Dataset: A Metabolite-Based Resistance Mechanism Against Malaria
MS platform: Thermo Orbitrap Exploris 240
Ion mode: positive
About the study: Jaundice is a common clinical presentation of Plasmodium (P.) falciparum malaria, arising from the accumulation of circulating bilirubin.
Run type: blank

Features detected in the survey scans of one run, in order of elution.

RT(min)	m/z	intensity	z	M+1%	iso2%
7.52	342.211	1.2e4	-	-	-
7.52	304.175	1.2e4	-	-	-
7.52	146.165	1.1e4	-	-	-
7.52	201.109	1.0e4	-	-	-
7.52	270.154	9.8e3	-	-	-
7.54	187.098	5.8e4	-	-	-
7.54	332.342	1.6e4	-	-	-
7.54	302.977	1.3e4	-	-	-
7.54	343.331	1.0e4	-	-	-
7.54	207.159	9.5e3	-	-	-
7.55	392.373	1.7e4	-	-	-
7.55	447.342	1.0e4	-	-	-
7.57	222.112	1.7e4	-	-	-
7.57	101.115	1.1e4	-	-	-
7.57	162.123	1.0e4	-	-	-
7.57	240.144	9.6e3	-	-	-
7.59	218.107	1.2e4	-	-	-
7.62	71.060	1.0e4	-	-	-
7.63	608.384	1.3e4	-	-	-
7.63	199.999	9.8e3	-	-	-
7.65	238.907	3.3e4	-	-	-
7.65	171.185	1.2e4	-	-	-
7.65	184.144	1.0e4	-	-	-
7.65	236.164	9.7e3	-	-	-
7.66	139.050	2.4e4	-	-	-
7.66	297.863	2.2e4	-	-	-
7.66	141.113	1.1e4	-	-	-
7.66	103.131	9.9e3	-	-	-
7.66	171.112	9.6e3	-	-	-
7.68	142.097	1.4e4	-	-	-
7.68	502.347	1.4e4	-	-	-
7.68	296.242	1.3e4	-	-	-
7.68	173.136	1.2e4	-	-	-
7.68	389.320	1.1e4	-	-	-
7.68	354.284	9.6e3	-	-	-
7.68	212.164	9.6e3	-	-	-
7.69	296.865	1.4e4	-	-	-
7.69	385.298	1.0e4	-	-	-
7.71	306.894	2.5e4	-	-	-
7.71	375.879	1.2e4	-	-	-
7.71	308.889	1.1e4	-	-	-
7.71	276.195	9.9e3	-	-	-
7.72	62.060	1.5e4	-	-	-
7.72	312.237	1.2e4	-	-	-
7.74	114.127	1.2e4	-	-	-
7.74	185.977	1.1e4	-	-	-
7.75	322.868	2.8e4	-	-	-
7.75	242.925	2.8e4	-	-	-
7.75	313.837	2.3e4	-	-	-
7.75	315.156	1.9e4	-	-	-
7.75	391.853	1.3e4	-	-	-
7.75	112.895	1.3e4	-	-	-
7.75	471.796	9.7e3	-	-	-
7.77	189.052	5.3e4	-	-	-
7.77	305.148	5.0e4	-	-	-
7.77	323.866	4.1e4	-	-	-
7.77	79.989	4.0e4	-	-	-
7.77	146.165	3.3e4	-	-	-
7.77	266.151	2.7e4	-	-	-
7.77	339.840	2.2e4	-	-	-
7.77	258.899	1.7e4	-	-	-
7.77	332.343	1.6e4	-	-	-
7.77	271.852	1.5e4	-	-	-
7.77	122.924	1.5e4	-	-	-
7.77	409.270	1.4e4	-	-	-
7.77	312.839	1.4e4	-	-	-
7.77	324.863	1.4e4	-	-	-
7.77	338.842	1.4e4	-	-	-
7.77	160.180	1.3e4	-	-	-
7.77	365.156	1.3e4	-	-	-
7.77	270.855	1.2e4	-	-	-
7.77	403.809	1.2e4	-	-	-
7.77	441.260	1.1e4	-	-	-
7.77	357.239	1.0e4	-	-	-
7.78	321.130	2.9e4	-	-	-
7.78	210.089	2.5e4	-	-	-
7.78	254.881	2.2e4	-	-	-
7.78	203.223	1.6e4	-	-	-
7.78	232.896	1.5e4	-	-	-
7.78	231.099	1.4e4	-	-	-
7.78	377.846	1.3e4	-	-	-
7.78	371.255	1.1e4	-	-	-
7.78	204.087	1.1e4	-	-	-
7.78	390.855	1.1e4	-	-	-
7.78	289.140	1.1e4	-	-	-
7.80	157.170	1.1e4	-	-	-
7.82	307.892	3.9e4	-	-	-
7.82	195.993	1.8e4	-	-	-
7.85	226.951	2.6e4	-	-	-
7.86	186.112	1.0e4	-	-	-
7.88	304.295	2.0e4	-	-	-
7.88	832.238	1.1e4	-	-	-
7.89	192.159	1.2e4	-	-	-
7.89	158.963	1.1e4	-	-	-
7.91	162.112	2.7e4	-	-	-
7.91	182.985	1.2e4	-	-	-
7.91	163.965	1.2e4	-	-	-
7.91	144.102	1.2e4	-	-	-
7.91	541.449	9.5e3	-	-	-
7.92	433.283	1.2e4	-	-	-
